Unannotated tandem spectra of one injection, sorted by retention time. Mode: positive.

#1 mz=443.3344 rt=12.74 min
111.1183	13
118.0887	18
158.0628	30
185.0371	13
238.2543	18
240.2699	38
281.2315	16
298.2565	100
299.2608	25
340.3293	32
358.2191	14
426.2982	19
441.3205	18
443.3359	36

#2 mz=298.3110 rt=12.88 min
54.0048	12
58.0663	29
98.9412	13
116.1055	11
150.1368	11
157.1088	11
163.1479	11
184.8910	13
212.1395	11
255.1287	11
256.1839	14
257.2531	15
280.2984	21
298.3135	100

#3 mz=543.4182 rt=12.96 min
127.1022	13
133.0919	10
144.9963	11
160.0451	10
161.1383	9
194.9104	11
221.1949	11
267.2749	11
293.2883	10
312.9322	10
313.3086	10
319.1161	10
431.0231	10
543.4177	100

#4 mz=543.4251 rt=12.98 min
112.0254	10
140.0746	11
191.1820	9
195.0965	10
211.0092	10
215.1002	10
215.8793	9
264.9273	10
359.0441	9
387.2144	11
407.3437	12
503.9538	9
526.7040	9
543.4195	100

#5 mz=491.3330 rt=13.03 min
116.0511	18
120.0812	29
166.0894	13
174.0935	13
206.0700	19
236.0692	11
240.2692	16
241.2696	12
298.2569	100
299.2598	15
342.3120	11
388.3257	14
474.3105	12
491.3308	31

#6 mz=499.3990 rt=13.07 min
90.9704	15
107.0884	17
113.1136	14
163.1200	15
190.0320	14
221.1239	17
221.2244	13
238.9196	14
261.0846	14
271.9420	17
276.0351	13
328.1018	15
497.3309	14
499.3959	100

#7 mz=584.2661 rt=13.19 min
227.1161	8
233.2050	5
269.1149	7
270.1040	5
271.1065	5
271.1454	5
279.1276	5
286.1345	21
287.1393	6
297.1247	6
299.1396	100
300.1420	30
301.1343	10
400.1649	5

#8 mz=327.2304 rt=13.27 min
123.1001	14
125.0953	11
131.1032	12
145.0965	11
187.1627	12
197.1476	13
201.1646	15
216.8876	12
227.2005	13
233.8921	19
256.2599	14
283.1640	13
285.2685	13
327.2297	100

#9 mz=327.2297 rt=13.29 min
144.8715	12
149.0969	10
161.9666	10
165.1147	11
210.8932	10
215.2011	10
220.8732	13
233.9007	22
243.8808	13
256.2657	21
258.8917	12
262.8977	20
285.2812	13
327.2304	100

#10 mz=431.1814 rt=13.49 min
121.0752	7
158.0443	7
176.9901	7
232.9897	7
281.1707	8
289.1189	8
321.1480	7
327.0867	9
389.3443	7
415.1453	27
416.1465	11
417.1477	12
429.3730	7
431.1833	100

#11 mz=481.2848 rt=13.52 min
133.0916	10
193.1268	10
198.1116	9
232.1014	10
237.1190	12
343.2170	12
345.1201	12
346.1622	9
347.1318	9
368.2957	10
439.2527	15
479.3777	16
479.4095	12
481.2860	100

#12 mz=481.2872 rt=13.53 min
107.0883	10
116.0561	9
172.0039	10
195.0433	9
201.1618	9
224.9709	9
299.0999	11
332.3202	10
342.1981	9
465.2434	9
478.2992	9
479.3170	10
479.3715	11
481.2845	100

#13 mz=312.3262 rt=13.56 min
88.1076	13
98.9609	12
116.1043	13
119.0887	13
138.0958	12
147.0956	16
163.1529	14
170.1061	12
245.1973	15
254.1453	15
256.2577	30
283.2178	14
294.1839	12
312.3268	100

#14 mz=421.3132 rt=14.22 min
137.1328	14
139.0833	15
151.1566	15
153.1279	14
164.0708	13
171.1396	16
207.1231	14
240.0576	14
281.1709	14
317.3321	14
341.3862	14
365.2490	34
419.2576	24
421.3131	100

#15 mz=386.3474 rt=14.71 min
95.0825	11
98.0555	12
158.0771	10
175.0310	12
195.0047	11
198.1876	12
244.1839	11
261.1810	11
299.1451	11
343.2622	11
384.2315	11
384.3212	15
384.3739	11
386.3450	100

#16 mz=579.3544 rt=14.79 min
199.0671	14
265.2344	14
309.1283	16
315.1794	17
329.2260	14
349.2800	16
377.2305	14
385.9242	15
411.0384	14
493.0224	14
493.2348	15
494.2305	14
534.3451	14
579.3515	100

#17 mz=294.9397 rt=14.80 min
95.0922	8
115.9634	100
115.9962	9
116.9753	13
117.9595	53
119.9562	8
121.9715	9
135.9668	9
211.9505	11
213.9370	17
228.8549	8
229.9556	21
247.9676	11
252.1181	9

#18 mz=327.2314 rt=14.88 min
186.2193	14
202.8693	15
215.8855	11
216.8929	12
217.8790	19
221.8723	12
232.8687	14
233.8989	24
238.8836	12
243.8886	20
251.9123	35
261.8955	14
262.8927	13
327.2303	100

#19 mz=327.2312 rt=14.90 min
192.8723	16
210.8844	23
215.8902	16
220.8715	17
228.8955	17
230.8672	27
233.9045	28
235.8945	13
238.8817	13
243.8815	16
245.8934	13
261.8960	16
325.2113	19
327.2272	100

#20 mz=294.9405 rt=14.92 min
115.9645	73
115.9827	10
117.9595	100
118.9595	14
119.9558	15
156.9742	10
185.9715	10
211.9463	14
213.9454	15
229.9612	16
231.9531	17
247.9723	10
249.9878	10
290.9640	10

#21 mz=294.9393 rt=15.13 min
46.0114	8
108.1152	9
115.9646	84
117.9595	100
119.9541	14
129.9822	8
133.9731	10
145.0775	8
158.9613	16
159.0807	8
173.1033	9
195.9660	12
229.9577	20
247.9725	17

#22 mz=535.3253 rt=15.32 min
135.0019	13
305.1396	17
315.0240	16
318.7918	17
331.9691	13
336.8025	22
365.1861	12
369.1817	13
401.1462	15
415.7953	13
426.8032	13
476.5361	13
533.0912	16
535.3263	100

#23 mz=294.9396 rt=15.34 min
115.9632	100
117.9599	80
118.9598	14
119.9524	29
133.9729	15
135.9748	15
158.9602	17
211.9430	15
213.9456	14
229.9586	25
231.9544	15
249.9701	11
250.0485	12
293.1822	12

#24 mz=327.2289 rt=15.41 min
115.9672	20
117.9622	22
192.8730	24
194.8770	17
215.8885	27
220.8633	15
222.8655	19
233.8992	35
235.8964	18
240.8774	16
243.8865	18
253.8992	17
325.2175	32
327.2305	100

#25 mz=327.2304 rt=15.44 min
115.9646	25
117.9623	14
161.0496	12
210.8848	17
218.8963	19
220.8594	19
228.8924	20
235.8958	23
238.8858	14
243.8819	23
245.8775	14
251.9060	29
325.2104	16
327.2293	100

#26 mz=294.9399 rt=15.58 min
111.1075	10
115.9640	100
116.9678	11
117.9576	100
119.9543	16
133.9724	18
135.9683	11
145.9620	11
158.9625	26
211.9496	32
229.9554	21
231.9536	28
247.9652	14
249.9644	15

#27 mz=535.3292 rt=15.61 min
232.9949	12
252.9825	11
281.9499	13
287.2518	12
301.1443	13
301.2133	12
318.7833	12
336.8043	13
342.8296	13
363.1399	14
381.7995	13
402.1864	13
532.4232	14
535.3284	100

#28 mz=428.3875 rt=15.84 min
55.0777	10
137.0903	11
176.9726	12
177.9958	11
220.8894	10
248.9739	10
262.9044	10
291.1550	10
313.2178	10
318.2166	11
339.1920	10
388.8764	11
421.7651	11
428.3927	100

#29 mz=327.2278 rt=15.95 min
115.9626	16
186.2223	16
202.8690	16
222.8566	21
228.8949	22
230.8653	22
232.8578	17
233.8997	26
235.8982	23
238.8765	17
261.8946	17
263.8916	20
325.2049	22
327.2257	100

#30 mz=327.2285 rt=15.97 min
116.9657	13
118.9678	11
203.8788	10
210.8798	12
217.8804	16
220.8633	11
222.8644	12
230.8718	31
233.8991	10
235.8936	20
240.8761	10
261.8959	11
325.2045	16
327.2302	100

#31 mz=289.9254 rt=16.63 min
113.9612	20
115.9569	100
128.8711	16
133.9684	26
156.8893	26
173.8640	15
174.8980	31
190.8725	33
197.8887	17
200.8716	21
208.8779	16
218.8636	16
226.8910	24
230.9173	20

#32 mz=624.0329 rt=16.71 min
331.9529	3
393.9676	4
413.9768	2
415.9733	3
455.9854	3
475.9896	4
477.9886	6
540.0053	19
541.0094	2
558.0118	5
622.0281	100
624.0325	3

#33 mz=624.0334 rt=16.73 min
269.9357	2
331.9496	2
393.9677	4
415.9695	4
455.9884	4
457.9828	3
475.9908	3
477.9895	6
540.0056	16
541.0097	3
558.0120	6
622.0291	100

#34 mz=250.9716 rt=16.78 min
113.0364	6
113.9581	15
115.9582	100
116.9579	6
133.9695	19
152.9439	16
160.9424	7
164.9886	6
165.9127	7
171.0340	6
176.9305	6
192.8934	6
225.8614	9
226.8872	6

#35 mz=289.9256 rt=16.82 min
96.0882	12
108.9612	20
113.9651	18
115.9575	100
133.9683	30
152.0191	13
156.8684	13
156.8913	23
166.9949	12
174.8944	12
190.8717	14
208.8813	18
209.9489	21
226.8906	13

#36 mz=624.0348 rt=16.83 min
287.9468	2
329.9600	2
331.9515	3
393.9721	5
413.9769	4
415.9722	4
455.9854	5
475.9908	5
477.9907	7
540.0043	18
541.0070	2
558.0142	6
622.0300	100
624.0333	4

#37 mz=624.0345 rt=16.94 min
331.9521	3
393.9721	6
413.9762	2
415.9719	4
455.9868	4
475.9928	3
477.9882	7
540.0055	17
541.0065	2
558.0195	6
622.0294	100
624.0297	4

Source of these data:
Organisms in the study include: Homo sapiens, Rattus norvegicus
Mass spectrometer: maXis
Preparation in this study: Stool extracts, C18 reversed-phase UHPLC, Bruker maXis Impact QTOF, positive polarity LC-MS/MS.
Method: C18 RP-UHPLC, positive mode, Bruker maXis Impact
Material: stool
Study: Global Stool Dataset - C18-LC-MS/MS Positive polarity
